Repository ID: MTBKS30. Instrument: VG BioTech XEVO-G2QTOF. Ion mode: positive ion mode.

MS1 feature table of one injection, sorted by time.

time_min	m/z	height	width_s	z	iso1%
2.47	157.134	1.7e2	3	-	-
2.48	357.227	3.4e2	13	-	-
2.48	605.243	2.8e2	5	-	-
2.48	426.678	2.6e2	12	-	-
2.48	619.196	2.0e2	9	-	-
2.48	317.175	1.6e2	11	-	-
2.49	178.049	5.1e2	3	-	-
2.49	322.211	4.9e2	7	-	-
2.49	263.101	4.5e2	5	-	-
2.49	274.151	3.7e2	3	-	-
2.49	403.161	3.1e2	11	2	80
2.49	125.567	2.9e2	4	-	-
2.49	307.164	2.2e2	9	-	-
2.49	636.237	2.1e2	4	-	-
2.49	557.215	2.0e2	20	-	-
2.49	159.029	1.9e2	6	-	-
2.51	954.345	5.7e2	6	-	-
2.51	635.253	5.0e2	13	-	-
2.51	600.216	3.8e2	9	-	-
2.51	263.138	3.2e2	6	-	-
2.51	449.181	2.7e2	7	-	-
2.51	366.200	2.5e2	10	-	-
2.51	366.147	2.5e2	8	-	-
2.51	262.614	2.0e2	7	-	-
2.51	330.146	1.7e2	8	-	-
2.51	763.256	1.7e2	10	-	-
2.51	403.655	1.2e2	8	-	-
2.52	264.128	4.4e2	6	-	-
2.52	277.601	3.4e2	11	-	-
2.52	484.201	3.3e2	12	-	-
2.52	646.253	2.2e2	9	-	-
2.52	375.149	1.6e2	6	-	-
2.52	377.157	1.4e2	3	-	-
2.54	601.193	4.8e2	8	2	49
2.54	274.154	4.1e2	8	-	-
2.54	549.219	2.7e2	9	-	-
2.54	646.228	2.2e2	6	-	-
2.54	387.169	2.1e2	7	-	-
2.54	649.217	2.0e2	9	-	-
2.54	649.241	1.9e2	7	-	-
2.54	459.185	1.4e2	7	-	-
2.54	423.179	1.3e2	5	-	-
2.54	386.153	1.2e2	8	-	-
2.54	261.620	1.2e2	9	-	-
2.57	630.251	5.6e2	7	-	-
2.57	435.167	2.8e2	8	-	-
2.57	456.676	2.5e2	5	-	-
2.57	186.956	2.4e2	26	-	-
2.57	139.039	2.3e2	7	-	-
2.57	433.666	2.3e2	25	-	-
2.57	432.153	2.1e2	9	-	-
2.57	367.154	2.1e2	20	-	-
2.57	665.265	1.9e2	17	-	-
2.57	364.185	1.8e2	10	-	-
2.57	113.964	1.7e2	5	-	-
2.57	186.051	1.7e2	10	-	-
2.57	307.176	1.6e2	9	-	-
2.57	401.652	1.6e2	14	-	-
2.57	332.157	1.2e2	11	-	-
2.58	130.965	5.5e2	13	-	-
2.58	468.185	3.9e2	5	-	-
2.58	269.798	2.3e2	8	-	-
2.58	169.975	2.0e2	5	-	-
2.58	617.713	1.9e2	12	-	-
2.58	647.245	1.9e2	9	-	-
2.58	327.488	1.8e2	6	-	-
2.58	470.162	1.5e2	7	-	-
2.58	585.207	1.3e2	12	-	-
2.59	497.241	5.7e2	14	-	-
2.59	456.183	5.0e2	7	-	-
2.59	616.214	3.7e2	11	-	-
2.59	318.163	2.7e2	9	-	-
2.59	665.239	2.4e2	8	-	-
2.59	336.155	2.4e2	7	-	-
2.59	439.163	1.8e2	15	-	-
2.59	298.146	1.5e2	4	-	-
2.59	428.168	1.5e2	6	-	-
2.61	433.163	3.6e2	26	-	-
2.61	386.490	3.3e2	6	-	-
2.61	441.674	2.4e2	12	-	-
2.61	410.164	2.0e2	11	-	-
2.62	267.173	5.7e2	4	-	-
2.62	440.169	5.7e2	12	-	-
2.62	182.985	3.6e2	28	-	-
2.62	371.815	3.5e2	14	3	81
2.62	410.176	2.6e2	6	-	-
2.62	146.116	2.5e2	9	-	-
2.62	366.138	2.2e2	16	-	-
2.62	335.140	2.0e2	5	-	-
2.62	297.653	1.5e2	9	-	-
2.64	385.176	5.1e2	6	-	-
2.64	115.075	2.3e2	3	-	-
2.64	618.209	2.1e2	11	-	-
2.64	459.176	1.9e2	15	-	-
2.65	425.674	5.0e2	12	-	-
2.65	317.167	3.2e2	5	-	-
2.65	202.951	2.6e2	19	-	-
2.65	450.175	1.2e2	8	-	-
2.67	417.165	2.8e2	21	-	-
2.67	616.706	2.5e2	18	-	-
